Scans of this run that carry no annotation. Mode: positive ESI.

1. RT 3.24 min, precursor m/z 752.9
strong (>30%): 215.1 340.1 653.4
medium (5-30%): 70.0 120.0 171.0 173.1 226.1 227.1 230.1 308.2 316.2 341.1 341.2 344.2 428.2 429.2 453.2 454.2 537.3 540.3 541.3 620.3 636.3 638.4 639.3 643.9 654.4

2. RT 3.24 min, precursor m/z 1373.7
strong (>30%): 229.1 440.2 821.3 934.4 935.4 1373.7
medium (5-30%): 212.1 230.1 441.2 534.2 553.3 554.3 619.3 647.3 648.3 688.3 803.3 822.3 906.4 907.4 916.4 917.4 936.4 937.4 1086.6 1145.5 1146.5 1356.6

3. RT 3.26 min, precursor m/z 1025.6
strong (>30%): 583.3 781.5 827.4 828.4 1025.6
medium (5-30%): 245.1 342.2 455.3 584.3 653.4 782.5 829.4
weak (<5%): 199.1 343.2 355.1 356.1 373.2 456.3 472.3 486.3 555.3 585.3 654.4 682.4 683.4 783.5 810.4 830.4

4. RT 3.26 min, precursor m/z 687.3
strong (>30%): 229.1
medium (5-30%): 70.0 120.0 167.0 183.1 189.1 212.1 217.1 230.1 288.1 309.1 331.1 343.2 380.2 428.2 440.2 441.2 516.2 534.2 535.2 647.3 685.4
weak (<5%): 116.0 184.1 226.1 411.2 619.3 648.3

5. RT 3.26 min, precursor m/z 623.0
strong (>30%): 540.0 623.0
medium (5-30%): 331.9 394.0 414.0 416.0 456.0 476.0 478.0 541.0 558.0
weak (<5%): 289.9 351.9

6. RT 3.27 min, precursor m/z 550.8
strong (>30%): 230.1
medium (5-30%): 70.0 133.0 136.0 155.0 183.1 213.1 217.1 231.1 235.1 245.1 252.1 263.1 337.2 338.2 360.2 365.2 399.2
weak (<5%): 120.0 137.0 224.1 240.1 253.1 264.1 337.1 366.2 484.3 496.2

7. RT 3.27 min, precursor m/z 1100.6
strong (>30%): 365.2 594.3 595.3 838.5 1100.6
medium (5-30%): 230.1 245.1 263.1 337.2 360.2 366.2 440.2 577.3 609.3 839.5 871.5 872.5
weak (<5%): 217.1 252.1 399.2 479.3 507.3 581.3 596.3 610.3 741.4 840.5 1001.5

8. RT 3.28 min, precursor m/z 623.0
strong (>30%): 478.0 540.0 623.0
medium (5-30%): 289.9 331.9 351.9 394.0 414.0 416.0 456.0 476.0 541.0 558.0
weak (<5%): 329.9 353.9 458.0

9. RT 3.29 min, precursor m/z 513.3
strong (>30%): 245.1
medium (5-30%): 70.0 120.0 126.0 136.0 171.1 199.1 217.1 227.1 246.1 342.2 358.2 427.3 455.3 456.3 472.3 486.3
weak (<5%): 72.0 84.0 86.0 101.0 173.1 195.1 197.1 209.1 428.3 473.3 487.3

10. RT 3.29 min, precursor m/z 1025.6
strong (>30%): 583.3 781.5 827.4 828.4 1025.6
medium (5-30%): 245.1 342.2 373.2 455.3 584.3 653.4 682.4 782.5 783.5 829.4
weak (<5%): 199.1 355.2 456.3 472.3 540.3 554.3 555.3 556.3 585.3 586.3 683.4 753.5 830.4

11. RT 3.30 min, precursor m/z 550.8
strong (>30%): 230.1 337.2
medium (5-30%): 70.0 133.0 136.0 155.0 183.1 211.1 213.1 217.1 218.1 231.1 235.1 245.1 252.1 263.1 337.1 338.2 365.2 399.2
weak (<5%): 116.0 120.0 215.1 229.1 236.1 360.2 366.2 389.2

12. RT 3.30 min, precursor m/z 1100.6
strong (>30%): 365.2 594.3 595.3 838.5 1100.6
medium (5-30%): 183.1 217.1 230.1 337.2 338.2 360.2 366.2 440.2 441.2 507.3 577.3 609.3 610.3 839.5 840.5 871.5 872.5 1001.5
weak (<5%): 252.1 399.2 462.3 604.3 1100.5

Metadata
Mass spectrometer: impact HD
Preparation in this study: Cultures in diluted BHI, anaerobic, 48 h; extracted with 50% methanol-water; UltiMate 3000 UPLC, Kinetex C18 column (50x2.1 mm, 1.7 um), Maxis Impact Q-TOF, ESI positive mode.
Extract: 50% methanol-water
Time: 48 h
Treatment: coffee extract
Medium: diluted BHI
Run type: medium control
Setting: anaerobic
Data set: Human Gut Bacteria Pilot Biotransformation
